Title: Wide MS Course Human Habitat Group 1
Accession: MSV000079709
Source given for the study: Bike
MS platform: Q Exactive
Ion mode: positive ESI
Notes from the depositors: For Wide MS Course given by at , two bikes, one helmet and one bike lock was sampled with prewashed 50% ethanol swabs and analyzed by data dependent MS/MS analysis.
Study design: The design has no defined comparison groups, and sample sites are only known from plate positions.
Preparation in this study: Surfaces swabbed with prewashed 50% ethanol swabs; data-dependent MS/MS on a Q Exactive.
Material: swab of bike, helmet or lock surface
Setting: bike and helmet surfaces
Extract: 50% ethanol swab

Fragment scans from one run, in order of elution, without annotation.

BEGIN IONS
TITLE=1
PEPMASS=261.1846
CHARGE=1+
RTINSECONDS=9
93.515 29
104.530 29
104.753 35
115.672 28
149.024 225
174.367 41
205.124 132
261.185 999
END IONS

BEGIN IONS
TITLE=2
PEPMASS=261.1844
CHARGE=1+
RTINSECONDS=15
87.399 39
104.744 46
114.449 37
123.374 53
149.025 308
151.566 38
261.185 999
END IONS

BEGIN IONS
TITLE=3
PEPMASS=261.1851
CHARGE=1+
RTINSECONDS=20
116.054 43
149.025 265
193.839 39
205.124 87
261.185 999
END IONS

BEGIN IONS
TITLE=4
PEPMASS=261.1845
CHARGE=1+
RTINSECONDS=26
77.986 30
116.054 36
145.103 38
149.023 280
205.123 93
261.185 999
END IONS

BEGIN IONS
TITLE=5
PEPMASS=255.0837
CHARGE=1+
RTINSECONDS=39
84.961 656
85.029 594
87.045 825
95.050 678
99.045 642
109.065 848
111.082 511
135.082 516
137.060 591
162.091 999
187.008 707
208.100 591
237.074 780
239.093 510
END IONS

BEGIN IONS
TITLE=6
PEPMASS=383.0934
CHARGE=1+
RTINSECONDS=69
85.029 56
103.040 149
104.108 71
114.093 167
125.098 52
127.040 128
145.051 74
151.078 54
184.074 131
185.045 64
221.044 110
232.110 66
241.041 75
383.094 999
END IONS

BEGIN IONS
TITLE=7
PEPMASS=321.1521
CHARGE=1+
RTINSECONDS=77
86.061 29
87.045 31
206.092 75
223.135 23
241.147 43
280.175 56
303.094 29
303.109 43
303.141 999
304.144 173
321.152 619
END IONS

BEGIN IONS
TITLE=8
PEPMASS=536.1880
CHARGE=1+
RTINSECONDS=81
151.040 31
152.084 204
198.087 999
199.093 79
227.094 29
234.108 105
249.160 68
END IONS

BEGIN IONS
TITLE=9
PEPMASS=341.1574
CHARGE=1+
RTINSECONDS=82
86.098 68
97.030 220
99.046 73
104.109 139
105.035 113
127.040 29
137.061 56
163.041 37
163.077 144
181.049 999
184.073 228
297.981 27
323.147 124
341.157 841
END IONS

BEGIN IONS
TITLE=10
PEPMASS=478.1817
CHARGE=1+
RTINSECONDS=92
113.072 150
115.088 75
116.072 24
123.045 43
139.040 24
153.093 21
159.076 999
160.082 49
176.103 699
177.108 60
235.136 22
303.091 28
END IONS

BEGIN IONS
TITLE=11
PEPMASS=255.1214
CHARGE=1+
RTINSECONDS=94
81.071 212
95.050 330
95.086 224
97.065 224
99.044 416
109.065 331
111.081 220
123.080 325
135.080 326
151.039 266
153.093 235
210.079 244
237.111 233
255.120 999
END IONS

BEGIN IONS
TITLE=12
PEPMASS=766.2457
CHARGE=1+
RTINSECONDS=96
139.039 999
140.042 73
163.039 85
179.034 87
245.048 67
259.061 82
271.064 67
283.060 295
287.055 207
299.055 115
301.070 195
421.092 153
439.101 174
591.148 113
END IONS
